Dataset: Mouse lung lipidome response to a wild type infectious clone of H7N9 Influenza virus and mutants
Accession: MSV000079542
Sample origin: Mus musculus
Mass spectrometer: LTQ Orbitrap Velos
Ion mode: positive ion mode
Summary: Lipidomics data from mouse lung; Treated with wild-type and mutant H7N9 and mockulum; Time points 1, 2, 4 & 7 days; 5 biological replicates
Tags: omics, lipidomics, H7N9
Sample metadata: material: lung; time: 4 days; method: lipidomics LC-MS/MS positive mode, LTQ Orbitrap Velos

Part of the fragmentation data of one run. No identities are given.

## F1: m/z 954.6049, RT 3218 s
[194.197,20] / [220.936,23] / [280.945,18] / [341.080,17] / [370.177,27] / [371.084,20] / [613.029,20] / [630.701,30] / [647.699,30] / [676.324,19] / [686.637,18] / [698.625,20] / [699.661,34] / [715.540,22] / [734.693,27] / [744.708,42] / [835.715,26] / [894.851,19] / [895.755,49] / [896.857,36] / [922.747,27] / [936.807,100]

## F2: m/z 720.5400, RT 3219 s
[170.014,3] / [184.048,56] / [185.098,2] / [551.583,87] / [552.518,2] / [577.589,11] / [578.625,15] / [579.581,100] / [580.465,2] / [596.646,4]

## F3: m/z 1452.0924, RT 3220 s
[692.658,3] / [693.747,6] / [694.696,3] / [718.842,18] / [719.696,32] / [720.650,59] / [733.758,4] / [734.640,100] / [735.753,15] / [736.723,4] / [748.737,18] / [749.611,3] / [760.779,2] / [761.753,2] / [762.851,2] / [805.808,4] / [819.945,2] / [844.683,3] / [903.803,4] / [917.835,8] / [943.853,3] / [1395.063,6]

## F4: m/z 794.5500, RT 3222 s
[184.040,13] / [651.637,4] / [652.756,22] / [653.615,100] / [654.354,5]

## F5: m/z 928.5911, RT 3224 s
[320.157,32] / [453.360,19] / [464.445,16] / [520.433,23] / [566.424,23] / [586.658,51] / [607.429,16] / [628.413,23] / [646.686,26] / [654.582,19] / [664.748,16] / [692.532,24] / [694.411,20] / [743.652,24] / [748.904,42] / [782.808,59] / [864.803,27] / [866.775,33] / [869.440,22] / [892.570,34] / [910.901,100] / [911.790,46]

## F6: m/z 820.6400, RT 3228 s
[183.992,93] / [184.892,3] / [478.337,4] / [564.317,7] / [635.642,5] / [637.681,2] / [651.589,43] / [652.483,2] / [677.663,6] / [678.618,11] / [679.603,100] / [680.504,3] / [748.741,2] / [749.729,3] / [759.692,2] / [760.657,4] / [761.627,13] / [762.647,40] / [782.713,5] / [783.654,2] / [802.720,12] / [803.678,2]

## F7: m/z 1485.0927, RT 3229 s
[651.672,12] / [667.448,9] / [704.709,13] / [725.702,10] / [734.932,22] / [735.636,17] / [736.641,43] / [744.951,20] / [748.350,9] / [749.886,18] / [750.695,100] / [751.622,54] / [752.605,42] / [760.743,13] / [768.721,15] / [782.699,21] / [783.666,10] / [886.708,9] / [951.807,14] / [1106.574,21] / [1125.477,11] / [1427.175,8]

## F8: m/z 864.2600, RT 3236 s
[104.107,23] / [112.939,5] / [136.097,4] / [138.004,4] / [146.982,10] / [169.045,4] / [184.072,100] / [185.076,11] / [237.079,8] / [247.039,4] / [285.008,7] / [299.058,5] / [355.068,21] / [373.432,4] / [440.533,4] / [468.483,4] / [468.838,4] / [471.937,4] / [599.495,11] / [605.500,4] / [760.550,6] / [813.874,4]

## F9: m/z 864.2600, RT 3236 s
[184.143,3] / [237.059,2] / [267.047,6] / [281.049,16] / [341.107,9] / [355.087,100] / [355.997,1] / [371.206,18] / [415.040,2] / [429.123,25] / [445.133,20] / [503.136,31] / [519.140,9] / [577.101,20] / [593.288,6] / [607.189,1] / [782.659,23] / [799.257,3] / [814.175,9] / [815.227,77] / [828.598,3] / [829.341,27]

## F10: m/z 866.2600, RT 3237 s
[281.066,11] / [282.090,7] / [355.072,52] / [356.144,31] / [357.116,41] / [371.241,13] / [373.100,8] / [429.188,10] / [431.169,10] / [445.173,12] / [446.162,8] / [447.231,13] / [503.177,12] / [504.274,10] / [505.151,15] / [521.227,8] / [578.277,9] / [579.240,9] / [783.811,12] / [816.346,19] / [817.313,100] / [831.278,40]

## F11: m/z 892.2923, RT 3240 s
[221.122,1] / [251.051,2] / [267.022,8] / [281.102,24] / [341.047,12] / [355.048,100] / [355.734,2] / [371.195,18] / [429.118,28] / [445.219,19] / [503.139,33] / [504.408,2] / [519.210,8] / [577.222,16] / [593.252,2] / [707.688,2] / [799.349,2] / [815.187,56] / [815.866,2] / [829.386,20] / [847.816,2] / [873.728,3]

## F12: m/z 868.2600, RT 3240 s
[283.040,5] / [343.080,6] / [355.077,23] / [356.055,23] / [357.059,39] / [358.180,15] / [359.116,10] / [373.161,10] / [431.141,12] / [432.175,6] / [447.188,10] / [449.254,6] / [505.256,9] / [506.247,7] / [507.245,12] / [579.196,5] / [581.228,7] / [683.733,7] / [818.340,13] / [819.307,100] / [832.530,7] / [833.374,29]

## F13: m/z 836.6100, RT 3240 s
[184.011,100] / [184.976,11] / [186.062,2] / [525.420,1] / [651.569,30] / [652.500,1] / [738.653,1] / [776.622,2] / [777.670,1] / [818.578,2]

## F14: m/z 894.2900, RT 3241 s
[267.023,11] / [281.054,16] / [283.101,11] / [341.119,18] / [355.164,100] / [356.096,44] / [357.031,77] / [371.150,19] / [429.211,25] / [430.226,15] / [431.170,14] / [446.147,12] / [447.170,20] / [503.182,14] / [504.148,16] / [505.185,32] / [521.254,18] / [578.087,15] / [579.202,24] / [816.713,26] / [817.351,76] / [831.283,58]

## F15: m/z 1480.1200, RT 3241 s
[718.631,10] / [719.691,14] / [720.657,59] / [732.729,5] / [734.655,70] / [735.754,16] / [736.715,8] / [744.737,17] / [745.759,35] / [746.762,67] / [748.813,10] / [749.737,6] / [758.688,5] / [760.742,100] / [761.689,20] / [774.781,10] / [903.766,7] / [917.762,6] / [929.717,6] / [943.729,9] / [944.853,4] / [1421.300,10]

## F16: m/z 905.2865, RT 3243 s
[353.023,84] / [545.566,32] / [601.783,42] / [651.452,29] / [678.691,30] / [704.443,28] / [709.538,39] / [735.860,46] / [756.638,27] / [758.787,32] / [774.661,26] / [784.047,29] / [830.666,26] / [842.580,34] / [844.995,79] / [845.789,49] / [846.659,59] / [860.812,70] / [868.831,70] / [869.785,33] / [887.216,100] / [887.958,68]

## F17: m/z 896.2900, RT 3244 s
[281.096,12] / [283.056,25] / [343.015,13] / [355.136,60] / [356.042,56] / [357.031,97] / [358.050,37] / [359.100,26] / [373.119,22] / [374.102,12] / [430.300,14] / [432.351,11] / [445.041,11] / [446.166,12] / [447.260,38] / [449.119,11] / [505.099,16] / [507.206,25] / [711.769,13] / [819.160,100] / [833.353,32] / [877.944,11]

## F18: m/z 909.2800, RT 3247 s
[283.176,32] / [284.218,12] / [371.292,10] / [372.198,10] / [474.347,15] / [484.267,10] / [550.365,10] / [589.645,17] / [649.663,69] / [667.454,9] / [723.852,14] / [756.847,12] / [787.716,11] / [789.746,11] / [845.866,14] / [847.711,10] / [848.689,43] / [849.618,35] / [851.638,10] / [878.866,11] / [890.941,100] / [891.975,27]

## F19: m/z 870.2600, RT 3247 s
[120.855,7] / [182.058,5] / [184.072,100] / [187.073,6] / [248.029,5] / [271.740,8] / [440.011,5] / [472.015,6] / [512.940,6] / [673.480,6] / [675.028,6] / [702.475,6] / [764.225,6] / [858.630,5]

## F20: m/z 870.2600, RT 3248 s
[283.083,9] / [355.135,7] / [356.070,12] / [357.046,32] / [358.062,29] / [359.084,24] / [360.163,8] / [373.096,9] / [431.133,6] / [432.086,6] / [433.223,10] / [447.372,7] / [449.226,7] / [505.262,6] / [507.231,18] / [508.178,6] / [509.176,6] / [581.257,8] / [583.248,7] / [819.291,6] / [821.081,100] / [835.333,32]

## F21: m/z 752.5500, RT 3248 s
[184.052,1] / [361.314,2] / [362.258,2] / [363.291,2] / [364.269,15] / [365.266,23] / [366.264,9] / [387.310,5] / [388.300,13] / [389.285,7] / [390.290,8] / [391.293,9] / [392.282,6] / [393.253,2] / [416.310,3] / [611.593,100] / [612.416,4] / [693.556,1] / [733.591,1] / [734.628,14]

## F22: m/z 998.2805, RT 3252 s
[239.071,3] / [266.953,8] / [281.060,22] / [282.147,6] / [325.054,4] / [341.084,6] / [342.090,4] / [349.349,3] / [355.136,17] / [356.197,13] / [371.236,7] / [372.195,4] / [429.147,25] / [430.108,13] / [445.423,10] / [446.289,12] / [503.129,23] / [504.192,23] / [520.351,4] / [726.238,5] / [962.569,6] / [964.198,100]

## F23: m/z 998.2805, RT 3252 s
[281.045,18] / [295.108,4] / [324.928,3] / [341.152,15] / [355.092,29] / [369.995,2] / [371.081,22] / [429.099,55] / [445.226,14] / [503.117,43] / [519.177,8] / [591.709,2] / [742.707,2] / [782.644,3] / [790.643,2] / [947.182,4] / [960.430,2] / [962.034,6] / [963.232,100] / [964.019,3] / [980.083,6] / [980.989,7]

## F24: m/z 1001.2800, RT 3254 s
[269.062,11] / [281.145,8] / [301.208,5] / [311.375,7] / [318.235,5] / [327.210,6] / [341.991,7] / [343.063,5] / [355.211,6] / [374.246,8] / [429.414,6] / [430.079,25] / [431.120,17] / [432.283,5] / [503.225,5] / [504.307,16] / [505.282,15] / [506.137,19] / [577.091,5] / [788.877,5] / [965.457,41] / [966.450,100]

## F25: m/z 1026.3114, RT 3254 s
[250.970,14] / [267.013,6] / [281.084,55] / [282.031,11] / [341.051,38] / [342.173,15] / [343.073,6] / [355.140,57] / [356.079,16] / [371.154,28] / [372.156,20] / [429.089,100] / [430.149,51] / [445.192,11] / [446.124,24] / [503.102,48] / [504.154,71] / [519.220,6] / [520.452,6] / [593.177,7] / [651.372,6] / [964.146,58]

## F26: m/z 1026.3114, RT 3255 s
[221.124,3] / [249.020,4] / [250.918,8] / [267.002,15] / [280.979,55] / [297.178,3] / [299.039,4] / [324.980,9] / [326.922,5] / [340.969,27] / [355.036,59] / [371.148,45] / [415.078,8] / [429.045,100] / [445.073,48] / [503.170,90] / [519.267,12] / [593.175,6] / [725.024,6] / [963.358,46] / [1007.841,4] / [1008.895,7]

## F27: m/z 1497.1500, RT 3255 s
[734.665,39] / [735.672,98] / [736.688,86] / [737.649,33] / [748.791,5] / [749.713,14] / [750.750,13] / [751.672,7] / [760.763,42] / [761.694,94] / [762.685,100] / [763.701,43] / [774.668,7] / [775.755,13] / [776.822,14] / [777.808,10] / [918.843,4] / [919.785,5] / [920.823,3] / [944.786,5] / [945.826,7] / [1438.164,17]

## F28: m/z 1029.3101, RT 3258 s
[280.974,51] / [282.047,37] / [283.043,25] / [340.980,32] / [341.992,31] / [343.014,36] / [355.101,81] / [356.118,71] / [357.182,32] / [373.163,26] / [429.072,66] / [430.227,100] / [431.182,53] / [445.288,27] / [446.268,33] / [503.193,34] / [504.162,65] / [505.121,52] / [506.226,41] / [521.070,31] / [965.610,44] / [966.306,88]

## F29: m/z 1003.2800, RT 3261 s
[279.176,7] / [281.181,6] / [282.265,8] / [341.002,12] / [341.965,9] / [343.132,8] / [355.150,7] / [356.138,6] / [357.094,17] / [358.075,8] / [371.177,6] / [373.031,8] / [429.304,7] / [430.292,12] / [432.147,21] / [448.201,9] / [505.188,9] / [506.200,30] / [966.784,11] / [968.283,100] / [984.753,11] / [985.991,6]

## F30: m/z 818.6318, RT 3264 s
[184.041,8] / [633.640,12] / [677.706,30] / [759.854,4] / [760.652,100] / [761.590,1] / [775.703,1] / [800.757,2]

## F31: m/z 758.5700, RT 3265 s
[184.039,96] / [184.928,6] / [281.084,2] / [496.429,1] / [503.365,1] / [552.664,2] / [573.629,3] / [574.596,12] / [575.594,5] / [577.615,3] / [697.604,9] / [698.604,100] / [699.549,48] / [700.200,3] / [739.700,2] / [740.758,4]

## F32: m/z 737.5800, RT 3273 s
[124.999,4] / [184.072,100] / [185.076,34] / [186.077,28] / [187.080,4]

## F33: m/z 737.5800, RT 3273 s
[184.000,100] / [185.006,42] / [186.009,38] / [186.994,6] / [499.426,1]

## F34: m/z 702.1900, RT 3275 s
[163.060,1] / [184.073,2] / [223.061,2] / [237.078,100] / [238.078,28] / [239.075,36] / [311.096,4] / [312.097,1] / [313.095,3] / [343.013,1] / [357.066,1] / [361.022,2]

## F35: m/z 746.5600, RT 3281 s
[184.045,24] / [185.053,1] / [577.592,11] / [603.682,9] / [604.666,15] / [605.608,100] / [606.376,5] / [703.542,8] / [728.664,1]

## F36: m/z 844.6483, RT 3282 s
[183.960,26] / [184.947,2] / [504.485,3] / [560.366,2] / [562.278,2] / [564.256,2] / [580.460,3] / [588.308,3] / [657.641,5] / [658.650,4] / [659.603,100] / [661.507,6] / [703.579,68] / [704.656,3] / [760.727,1] / [784.644,8] / [785.565,14] / [786.745,16] / [799.626,2] / [808.566,6] / [812.412,2] / [826.715,36]

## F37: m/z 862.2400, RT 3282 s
[184.003,100] / [185.119,4] / [281.095,4] / [341.080,10] / [355.087,13] / [371.040,15] / [429.160,15] / [445.073,16] / [478.396,4] / [565.208,3] / [655.558,5] / [676.634,11] / [677.649,17] / [678.675,5] / [760.668,6] / [775.647,13] / [799.171,3] / [801.603,9] / [802.628,14] / [803.607,7] / [843.748,8] / [844.728,12]

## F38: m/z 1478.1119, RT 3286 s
[718.635,55] / [719.544,5] / [732.600,5] / [734.713,46] / [736.599,5] / [743.510,11] / [744.745,100] / [745.672,5] / [748.776,8] / [758.848,14] / [760.645,52] / [761.248,9] / [762.088,6] / [774.666,7] / [893.715,5] / [909.501,4] / [917.850,5] / [928.068,10] / [944.305,4] / [1418.496,5] / [1419.133,9] / [1460.170,7]

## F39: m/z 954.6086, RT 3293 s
[234.256,10] / [264.228,20] / [265.330,14] / [328.044,16] / [372.188,44] / [612.802,73] / [614.676,12] / [630.176,12] / [630.825,55] / [651.770,10] / [737.607,12] / [760.779,15] / [808.786,30] / [833.655,13] / [847.601,13] / [865.851,10] / [872.845,10] / [894.782,23] / [924.869,11] / [936.233,12] / [936.908,100] / [937.877,14]

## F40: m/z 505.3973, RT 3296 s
[113.890,43] / [163.014,60] / [163.826,48] / [180.167,60] / [203.053,42] / [447.279,100]

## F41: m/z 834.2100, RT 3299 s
[184.051,10] / [267.071,2] / [281.046,1] / [341.080,3] / [355.091,8] / [371.108,10] / [429.130,8] / [445.161,10] / [447.114,1] / [649.531,6] / [650.612,14] / [651.697,4] / [747.689,1] / [773.693,9] / [774.616,100] / [775.597,28]

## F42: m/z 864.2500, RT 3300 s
[183.983,91] / [184.982,15] / [207.914,11] / [261.984,13] / [280.975,8] / [283.217,18] / [355.059,28] / [371.162,10] / [429.128,16] / [445.196,12] / [503.113,12] / [577.315,18] / [678.689,13] / [679.549,17] / [776.674,12] / [782.576,100] / [804.615,14] / [805.607,38] / [815.298,30] / [829.283,13] / [845.845,20] / [846.791,16]

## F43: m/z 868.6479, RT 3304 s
[184.021,8] / [530.511,4] / [584.332,5] / [602.472,4] / [603.945,3] / [681.911,3] / [683.641,100] / [685.547,3] / [727.707,3] / [756.702,3] / [770.712,3] / [781.694,4] / [783.615,11] / [794.728,3] / [796.599,3] / [808.586,11] / [809.645,23] / [810.619,53] / [819.320,6] / [823.708,4] / [850.679,23] / [853.625,3]

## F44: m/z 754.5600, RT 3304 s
[95.085,3] / [109.101,3] / [146.981,85] / [184.072,15] / [213.944,3] / [234.834,3] / [266.284,6] / [267.287,4] / [364.259,11] / [365.263,11] / [366.266,7] / [389.303,37] / [390.306,77] / [391.310,60] / [439.217,4] / [478.327,5] / [549.483,44] / [571.466,100] / [579.870,3] / [656.588,3] / [695.448,49] / [736.551,4]

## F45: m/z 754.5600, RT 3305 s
[266.243,3] / [364.286,72] / [365.295,100] / [366.276,46] / [389.329,24] / [390.331,53] / [391.354,39] / [392.321,2] / [478.450,1] / [571.534,10] / [612.601,1] / [613.613,27] / [694.706,7] / [695.545,68] / [696.580,2] / [735.635,5] / [736.635,45] / [737.728,2]

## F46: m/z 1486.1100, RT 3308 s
[600.184,12] / [627.864,17] / [650.417,14] / [735.665,59] / [736.678,100] / [738.627,30] / [741.683,9] / [750.619,56] / [751.687,9] / [752.731,26] / [758.945,12] / [764.609,15] / [782.826,23] / [810.845,11] / [833.818,14] / [858.696,13] / [920.770,11] / [935.796,9] / [1171.329,14] / [1303.162,13] / [1314.565,12] / [1426.863,18]

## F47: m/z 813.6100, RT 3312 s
[124.999,4] / [184.072,100] / [185.076,21] / [186.077,11] / [187.080,1]

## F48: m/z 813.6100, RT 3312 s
[183.997,100] / [185.003,25] / [185.997,9] / [207.944,1] / [528.328,1] / [628.675,2] / [714.640,1] / [715.699,1] / [753.687,2] / [795.737,1]

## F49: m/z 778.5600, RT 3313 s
[183.977,16] / [185.039,4] / [294.250,2] / [295.295,2] / [385.283,19] / [386.260,37] / [387.253,28] / [388.225,3] / [389.309,15] / [390.275,40] / [391.284,3] / [392.272,70] / [393.281,100] / [394.277,50] / [637.573,15] / [654.723,2] / [733.579,2] / [734.532,8] / [735.652,4] / [759.100,2] / [759.718,12] / [760.628,60]

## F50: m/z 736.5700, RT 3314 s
[124.999,3] / [184.072,100] / [185.076,25] / [186.077,11]

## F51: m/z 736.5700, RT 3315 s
[184.051,100] / [185.053,30] / [186.072,13] / [267.301,1] / [497.490,1] / [498.497,1]

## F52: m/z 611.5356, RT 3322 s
[221.029,5] / [255.227,14] / [256.282,4] / [277.274,7] / [279.254,68] / [281.117,5] / [283.260,100] / [284.231,36] / [311.278,17] / [312.288,8] / [313.267,6] / [328.314,3] / [355.104,48] / [356.061,63] / [357.067,22] / [371.216,4] / [537.506,3] / [548.612,4] / [575.576,4] / [578.199,5] / [593.607,28] / [594.362,5]

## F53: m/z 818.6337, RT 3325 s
[183.995,67] / [184.886,3] / [399.273,2] / [508.401,3] / [550.466,6] / [632.786,2] / [633.644,90] / [635.592,3] / [675.615,2] / [676.626,8] / [677.631,53] / [678.461,2] / [695.663,4] / [755.825,3] / [757.708,2] / [758.648,14] / [759.622,32] / [760.640,100] / [774.529,6] / [775.549,16] / [800.695,52] / [801.697,5]

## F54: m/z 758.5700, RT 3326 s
[184.035,100] / [184.808,3] / [281.156,4] / [294.310,33] / [429.219,1] / [448.473,2] / [502.424,1] / [503.267,3] / [573.598,2] / [574.575,11] / [575.605,4] / [577.624,1] / [603.705,4] / [617.602,3] / [659.700,3] / [660.655,2] / [697.624,9] / [698.562,94] / [699.536,41] / [700.488,1] / [715.736,1] / [740.779,3]

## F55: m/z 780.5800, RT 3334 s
[93.070,2] / [95.085,2] / [104.107,13] / [109.101,2] / [121.101,3] / [124.999,3] / [132.101,3] / [146.981,36] / [164.006,2] / [184.072,100] / [185.076,2] / [293.303,2] / [389.304,10] / [390.306,17] / [391.310,13] / [392.286,2] / [478.325,3] / [494.891,1] / [575.500,15] / [597.481,31] / [662.875,1] / [721.466,6]

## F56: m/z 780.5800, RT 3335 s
[184.009,4] / [292.295,1] / [293.328,1] / [386.278,1] / [387.324,2] / [388.292,2] / [389.315,18] / [390.306,87] / [391.275,100] / [392.256,45] / [393.270,5] / [394.311,5] / [395.282,3] / [396.364,1] / [597.516,5] / [638.588,2] / [639.599,6] / [720.636,2] / [721.560,19] / [761.600,7] / [762.611,30]

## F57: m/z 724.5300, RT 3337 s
[163.912,1] / [266.239,2] / [361.272,32] / [361.931,2] / [364.219,100] / [364.924,4] / [386.237,4] / [459.239,1] / [561.635,2] / [583.592,3] / [599.625,1] / [600.549,5] / [601.536,2] / [623.446,18] / [679.491,6] / [681.497,48] / [682.243,2] / [706.570,18]

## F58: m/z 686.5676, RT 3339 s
[100.112,4] / [118.049,5] / [149.044,7] / [184.073,8] / [221.083,6] / [225.041,6] / [227.036,4] / [239.098,4] / [266.283,100] / [267.286,96] / [268.290,11] / [292.299,15] / [293.301,16] / [304.717,3] / [341.017,5] / [343.015,5] / [355.068,8] / [356.071,4] / [357.066,7] / [359.025,12] / [360.028,6] / [361.025,12]

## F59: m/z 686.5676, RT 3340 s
[266.270,70] / [267.222,68] / [268.265,14] / [293.327,14] / [313.214,21] / [339.359,13] / [341.207,27] / [355.050,17] / [357.063,22] / [413.346,13] / [429.094,44] / [430.132,52] / [431.071,100] / [432.069,16] / [523.507,21] / [545.625,27] / [623.506,20] / [641.579,15] / [651.369,22] / [667.690,13] / [668.588,55] / [669.578,45]

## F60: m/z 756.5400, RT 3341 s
[551.536,2] / [573.530,15] / [613.632,2] / [614.642,5] / [615.621,21] / [657.574,2] / [658.584,3] / [696.863,6] / [697.542,100] / [698.646,2]

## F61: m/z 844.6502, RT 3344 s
[184.033,26] / [239.865,4] / [460.384,3] / [605.788,3] / [643.590,3] / [659.634,100] / [660.505,6] / [661.618,5] / [682.553,7] / [703.651,29] / [721.659,3] / [759.764,4] / [773.896,3] / [784.514,4] / [785.931,14] / [786.700,49] / [790.620,3] / [801.640,5] / [808.806,6] / [809.760,3] / [826.630,31] / [827.758,8]

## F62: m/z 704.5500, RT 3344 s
[95.085,2] / [109.101,1] / [121.101,2] / [184.072,88] / [185.076,7] / [265.252,2] / [266.283,5] / [267.287,5] / [268.291,1] / [313.273,12] / [314.276,16] / [315.279,8] / [339.288,56] / [340.292,100] / [341.294,67] / [364.260,12] / [365.263,16] / [366.266,9] / [390.274,1] / [391.279,2] / [392.281,1] / [686.537,5]

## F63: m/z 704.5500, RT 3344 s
[184.063,9] / [267.287,1] / [313.292,3] / [314.375,3] / [315.340,2] / [339.345,16] / [340.351,28] / [341.342,19] / [364.311,63] / [365.308,100] / [366.299,56] / [367.169,2] / [390.313,10] / [391.327,17] / [392.319,12] / [563.681,1] / [685.689,2] / [686.631,41] / [687.575,1]
